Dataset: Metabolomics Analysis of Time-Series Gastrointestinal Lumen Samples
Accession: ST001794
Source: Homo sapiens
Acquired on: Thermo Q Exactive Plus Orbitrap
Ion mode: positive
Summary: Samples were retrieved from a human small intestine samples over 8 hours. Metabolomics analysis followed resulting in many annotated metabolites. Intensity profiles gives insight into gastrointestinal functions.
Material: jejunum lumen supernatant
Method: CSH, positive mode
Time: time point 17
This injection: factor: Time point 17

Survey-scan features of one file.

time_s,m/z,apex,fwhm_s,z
305,820.5882,3.3e5,3,-
305,916.5295,3.2e5,2,-
305,1562.1167,2.6e5,4,1
305,202.1436,1.7e5,4,-
305,838.5121,3.6e5,2,-
305,1171.8405,3.6e5,3,-
306,233.1131,6.6e5,170,-
306,796.5295,6.0e5,3,-
306,195.1352,2.5e5,2,-
306,845.6772,2.4e5,4,-
306,195.1401,1.3e5,1,-
306,721.5591,4.9e5,4,-
306,802.6095,3.9e5,4,-
306,700.5767,3.8e5,3,-
306,1193.3302,3.6e5,5,2
307,125.0002,5.7e5,3,-
307,1148.3457,8.0e5,4,2
307,764.3736,4.7e5,4,-
307,752.8357,4.6e5,4,-
307,168.5682,4.3e5,2,-
307,1435.1812,4.0e5,3,-
307,1507.6418,2.1e5,3,-
307,168.4602,1.1e5,3,-
308,1518.6319,6.4e5,4,-
308,168.4566,3.9e5,2,-
308,158.0237,2.3e5,3,-
308,1118.3572,2.2e5,4,-
308,1127.8521,2.2e5,4,-
308,759.4268,2.2e5,4,-
308,216.0801,1.5e5,12,-
309,179.3999,7.6e5,4,-
309,214.1491,6.7e5,8,-
309,834.6070,2.1e5,5,-
309,179.6458,5.5e5,4,-
309,1434.1781,4.5e5,3,-
309,179.6505,4.3e5,4,-
309,758.4227,3.8e5,4,-
309,1119.3618,4.8e5,4,-
309,142.0043,3.8e5,2,-
310,749.0753,4.7e5,5,2
310,828.0544,2.8e5,3,-
310,797.5304,2.7e5,2,-
310,1542.1488,5.8e5,4,1
310,1152.3547,5.1e5,3,2
310,816.6273,2.6e5,3,-
311,793.5618,6.7e5,4,2
311,1564.1343,5.1e5,3,1
311,1172.3440,2.7e5,3,2
311,804.5544,2.5e5,8,1
311,755.5487,1.9e5,3,-
311,783.0725,4.2e5,3,-
311,773.0719,4.1e5,3,2
311,1185.8540,2.4e5,3,2
312,196.1434,5.5e5,5,-
312,196.1492,3.3e5,5,-
312,820.5879,2.9e5,4,1
312,850.5498,2.7e5,3,-
312,1591.1502,2.5e5,2,-
312,838.5132,2.4e5,4,-
312,876.5646,2.9e5,4,-
312,196.3943,2.7e5,4,-
312,196.3997,1.7e5,3,-
312,1590.1482,1.5e5,3,-
313,807.0713,5.5e5,3,1
313,822.5448,4.1e5,4,1
313,864.5286,4.0e5,4,1
313,742.5386,2.6e5,4,1
313,214.1128,1.3e5,6,-
313,214.0646,1.2e5,5,-
313,840.5129,1.1e5,3,-
313,784.1938,1.1e5,2,-
313,225.1970,1.5e5,8,-
313,281.2680,1.3e5,2,-
313,831.5738,1.6e5,7,-
313,315.2114,1.4e5,5,-
313,198.1968,1.3e5,6,-
314,187.0624,2.9e5,23,-
314,138.1283,1.3e5,5,-
314,925.2737,1.1e5,2,-
314,586.4409,1.8e5,3,1
314,631.4991,1.5e5,3,-
314,356.9111,1.5e5,3,-
314,673.5458,1.5e5,3,1
315,214.0313,5.7e5,5,-
315,694.4987,3.1e5,4,1
315,652.4521,2.8e5,4,1
315,708.5145,2.8e5,4,1
315,607.3935,2.6e5,3,1
315,624.4208,1.1e5,3,-
315,632.5035,1.1e5,2,-
315,192.1391,1.7e5,7,-
315,509.5060,1.2e5,3,-
315,214.1221,1.1e5,3,-
316,818.5702,2.0e5,2,1
316,687.5613,1.7e5,3,1
316,798.5949,1.3e5,3,-
316,214.1456,5.9e5,4,-
316,830.5709,2.9e5,7,-
316,297.2914,1.5e5,4,-
316,512.5059,1.5e5,3,-
317,214.1061,4.2e5,6,-
317,214.0715,2.5e5,6,-
317,823.5484,2.4e5,5,1
317,172.1339,1.1e5,2,-
317,196.4000,1.6e5,5,-
317,766.5778,1.2e5,3,-
317,784.1919,1.2e5,3,-
317,908.5521,1.1e5,2,2
318,196.1435,5.1e5,5,2
318,784.5037,3.3e5,5,-
318,1590.1506,3.0e5,3,1
318,196.1494,2.8e5,5,-
318,836.5439,2.5e5,5,1
318,842.6415,2.2e5,4,1
318,866.5304,1.7e5,4,-
318,186.2225,1.5e5,3,-
318,1010.5342,1.4e5,5,1
318,159.0272,1.2e5,8,-
318,141.1392,1.2e5,2,-
318,1198.8631,1.1e5,3,-
318,214.1492,7.2e5,5,1
318,807.0725,6.3e5,4,1
318,214.0748,5.5e5,12,-
318,795.5762,2.7e5,8,2
318,942.5477,2.7e5,6,1
318,828.6264,2.0e5,3,1
318,840.5650,1.1e5,3,2
319,142.9968,3.1e5,26,-
319,891.5474,1.4e5,4,-
319,217.0985,1.2e5,4,-
319,445.3694,1.1e5,2,-
319,200.1927,1.7e5,28,-
319,430.3823,1.7e5,4,1
319,302.1416,1.2e5,10,-
320,818.5710,1.6e5,4,1
320,415.2742,1.8e5,12,-
321,832.5867,3.6e5,5,1
321,900.5739,1.2e5,4,-
321,862.5590,1.7e5,4,1
321,210.0592,1.2e5,9,-
321,178.1235,1.2e5,19,-
321,775.5979,1.1e5,2,-
322,180.1602,1.5e5,17,-
322,159.0271,1.1e5,2,-
322,142.1596,1.1e5,6,-
323,214.1449,5.1e5,7,-
323,546.4881,2.5e5,4,1
323,524.5061,1.8e5,4,-
323,198.1968,1.5e5,3,-
323,429.2418,5.4e5,17,1
323,449.3394,2.6e5,13,-
323,472.9040,2.1e5,11,-
323,540.8918,2.0e5,10,-
323,225.2101,1.8e5,12,-
323,196.1806,1.6e5,8,-
323,195.1866,1.2e5,2,-
323,196.2196,1.1e5,6,-
324,214.1062,4.2e5,13,-
324,158.0353,1.3e5,19,-
324,252.0469,1.3e5,3,-
324,135.1021,5.6e5,3,-
324,216.9236,3.7e5,11,-
324,158.9647,2.4e5,12,-
324,416.3751,1.2e5,5,-
324,362.9277,4.5e5,11,-
324,430.9154,4.4e5,12,-
324,768.5936,2.1e5,5,1
324,742.5778,2.0e5,4,1
324,294.9401,2.0e5,11,-
324,424.8987,1.7e5,10,-
324,803.5473,1.5e5,5,-
324,214.1166,1.4e5,5,-
324,488.8746,1.4e5,9,-
324,336.2524,1.3e5,10,-
325,258.0987,1.9e5,17,-
325,220.0519,1.1e5,19,-
325,534.8746,1.1e5,4,-
325,214.0713,2.4e5,6,-
325,608.8796,1.6e5,7,-
326,153.1392,1.9e5,23,-
326,196.1599,1.6e5,12,-
326,167.1549,1.4e5,14,-
326,466.8869,1.3e5,7,-
326,315.2114,1.3e5,15,-
326,211.1944,1.2e5,7,-
327,131.1629,6.7e5,69,-
327,352.8992,2.2e5,10,-
327,220.9353,2.0e5,19,-
327,397.3837,1.9e5,2,1
327,346.8824,1.3e5,7,-
327,218.0852,1.2e5,8,-
327,605.5529,2.0e5,4,1
327,214.9578,1.8e5,10,-
327,213.2284,1.8e5,8,-
327,882.6108,1.6e5,5,1
327,862.5582,1.5e5,5,-
327,278.8945,1.4e5,10,-
327,383.3648,1.2e5,7,-
328,214.1478,6.4e5,5,1
328,435.3234,4.7e5,20,-
328,794.5704,4.7e5,5,-
328,731.6100,3.5e5,6,1
328,420.8868,2.3e5,10,-
328,698.5745,1.7e5,3,-
328,218.9207,1.6e5,9,-
328,794.6095,1.5e5,4,1
328,598.8501,1.1e5,6,-
328,239.2257,1.1e5,12,-
328,469.3310,1.1e5,3,-
328,288.9233,4.7e5,13,-
328,320.2574,2.7e5,12,-
328,520.4383,1.2e5,5,-
329,318.2419,1.9e5,12,-
329,803.5470,1.4e5,3,-
329,356.9108,2.1e5,12,-
330,196.1622,1.3e5,12,-
331,824.5426,3.1e5,2,-
331,856.5862,2.4e5,5,1
331,187.0582,2.0e5,21,-
331,139.1235,7.4e5,10,1
331,464.3753,7.2e5,17,-
331,931.4906,2.0e5,2,-
331,450.3594,1.9e5,4,-
331,158.1909,1.3e5,2,-
331,548.4696,1.1e5,4,-
332,274.2753,3.8e5,24,-
332,863.5036,3.2e5,5,1
332,343.3333,3.2e5,10,-
332,744.5938,2.7e5,3,1
332,241.1745,2.4e5,3,-
332,350.2555,2.3e5,5,-
332,359.3284,2.2e5,5,-
332,385.3807,1.4e5,5,-
332,800.6108,1.3e5,4,-
332,738.5844,1.3e5,2,-
332,775.5399,4.9e5,4,-
332,282.2804,3.0e5,24,-
332,778.6102,2.4e5,2,-
332,1568.0405,1.9e5,2,-
332,1547.0619,1.7e5,3,-
332,183.8907,1.7e5,3,-
332,1192.8077,1.2e5,2,-
332,312.2547,1.1e5,2,-
332,852.6731,8.0e5,3,1
332,280.2647,6.4e5,20,1
332,393.2920,3.8e5,6,-
332,341.3177,2.1e5,11,-
332,824.6416,1.8e5,3,-
332,297.2632,1.5e5,3,-
333,1524.0766,4.8e5,4,1
333,236.1685,4.2e5,4,-
333,338.3431,4.0e5,27,-
333,717.5934,3.8e5,4,-
333,150.0273,1.9e5,10,-
333,475.4167,5.6e5,3,-
333,818.6411,4.7e5,4,1
333,520.4747,4.5e5,3,1
333,144.8815,4.3e5,4,-
333,192.1406,4.1e5,3,-
333,183.6398,3.9e5,4,-
333,327.2911,3.7e5,3,-
333,144.8850,2.8e5,4,-
333,1485.1145,2.5e5,3,1
333,183.6449,2.5e5,3,-
333,192.1461,2.3e5,3,-
333,294.2440,2.1e5,6,-
333,1507.0985,1.9e5,2,-
333,192.3921,1.9e5,3,-
334,214.0747,5.0e5,12,-
334,142.0044,3.9e5,26,-
334,465.3788,2.8e5,5,-
334,298.2753,1.5e5,9,-
334,159.0272,1.4e5,7,-
334,145.1326,1.3e5,3,-
334,1222.8517,6.6e5,3,1
334,799.6075,4.6e5,7,-
334,125.0003,3.7e5,5,-
334,140.9979,1.4e5,3,-
334,730.5784,1.1e5,4,-
335,804.6259,7.5e5,6,1
335,1533.1133,6.9e5,3,1
335,214.1451,6.5e5,5,-
335,1555.0938,5.6e5,3,1
335,1169.3367,3.8e5,2,2
335,1550.1239,3.3e5,1,-
335,799.5480,3.3e5,3,-
336,190.6449,5.0e5,5,-
336,190.6503,3.4e5,6,-
336,231.1239,1.9e5,3,-
336,214.0340,7.6e5,29,-
336,760.9463,3.9e5,2,-
336,1191.8418,3.0e5,3,-
336,861.7099,1.5e5,4,-
336,168.9047,1.4e5,4,-
337,169.0162,1.3e5,4,-
337,773.0836,6.0e5,4,-
337,790.5620,4.1e5,6,-
337,754.8263,3.8e5,3,-
337,847.6949,2.7e5,3,-
337,813.5529,1.6e5,4,-
337,765.6037,1.5e5,3,-
337,232.1149,1.2e5,22,-
337,1151.3714,6.5e5,4,2
337,1542.6546,6.3e5,3,1
337,1196.3554,4.4e5,4,2
337,851.0590,2.9e5,4,-
337,1576.6437,2.8e5,3,-
337,195.6392,2.6e5,5,-
337,195.6441,1.4e5,6,-
338,135.1021,6.3e5,28,-
338,760.1862,4.8e5,1,-
338,1230.8487,3.1e5,3,-
338,1192.3427,2.6e5,3,-
338,816.5649,3.9e5,2,2
338,1611.1407,2.1e5,3,-
339,214.1487,7.1e5,15,-
339,746.5723,6.9e5,5,1
339,798.5434,6.9e5,7,-
339,918.5454,4.8e5,6,1
339,840.5301,4.4e5,4,1
339,1546.1788,3.1e5,3,-
339,885.0513,2.8e5,2,-
339,797.0861,2.6e5,4,-
339,1175.8711,2.4e5,1,2
339,1570.1805,2.4e5,3,-
339,1187.8723,2.0e5,3,-
339,791.5656,1.1e5,4,-
339,807.5776,6.0e5,3,2
339,214.1096,3.3e5,5,-
340,139.1235,7.3e5,14,-
340,795.5786,6.6e5,4,2
340,1569.1681,2.2e5,3,-
340,202.6476,1.6e5,4,-
340,1547.1863,1.5e5,3,-
340,522.5996,1.5e5,2,-
340,1592.1662,1.5e5,3,1
340,986.5356,1.4e5,2,-
341,900.5751,4.8e5,3,1
341,214.1450,4.7e5,4,-
341,821.0879,1.9e5,2,2
341,892.5458,1.3e5,3,-
341,836.6206,5.6e5,4,1
341,138.1283,1.4e5,4,-
341,225.1969,1.4e5,5,-
342,563.4697,2.1e5,4,-
342,241.1745,2.1e5,20,-
342,187.0582,1.9e5,22,-
342,130.1618,1.5e5,16,-
342,416.3751,1.4e5,13,-
342,214.0311,6.0e5,6,-
343,520.5108,4.2e5,4,1
343,200.1928,2.0e5,6,-
343,196.1599,1.6e5,5,-
343,167.1549,1.5e5,4,-
343,608.5273,1.1e5,4,-
343,214.9577,1.7e5,8,-
343,196.1808,1.5e5,6,-
343,298.2753,1.5e5,6,-
343,438.3501,2.5e5,21,-
343,449.3393,2.1e5,4,-
343,213.2285,1.6e5,12,-
344,180.1602,1.2e5,6,-
344,625.6269,1.2e5,4,-
344,352.8993,1.1e5,5,-
345,343.3332,2.4e5,20,-
345,910.5676,1.8e5,2,2
345,210.0591,1.3e5,4,-
345,294.2441,1.2e5,3,-
345,787.0162,1.2e5,5,-
345,934.5325,1.1e5,3,-
346,214.0307,5.5e5,3,-
346,196.6533,5.4e5,4,-
346,1594.1842,5.4e5,3,1
346,844.6581,4.5e5,4,1
346,196.8982,4.5e5,4,-
346,866.5447,4.5e5,5,1
346,797.5943,4.1e5,4,2
346,830.6414,3.7e5,3,1
346,196.9039,2.8e5,4,-
346,842.5807,2.1e5,3,2
346,770.5709,2.0e5,4,1
346,184.0741,1.9e5,4,-
346,1012.5482,1.9e5,2,-
346,893.5634,1.9e5,4,-
346,196.1806,1.7e5,6,-
346,871.5588,1.4e5,2,-
346,202.1431,1.3e5,3,-
346,366.3745,1.1e5,3,-
346,824.5601,6.4e5,5,1
346,214.1453,5.7e5,2,-
346,813.6234,4.0e5,5,-
346,944.5619,3.7e5,5,1
346,1201.3849,2.2e5,2,2
346,1572.1978,2.1e5,2,1
346,198.1964,1.5e5,10,-
346,939.5489,1.3e5,3,-
347,142.0043,3.6e5,4,-
347,786.2099,1.7e5,3,1
347,159.0272,1.5e5,9,-
348,236.1687,2.3e5,4,-
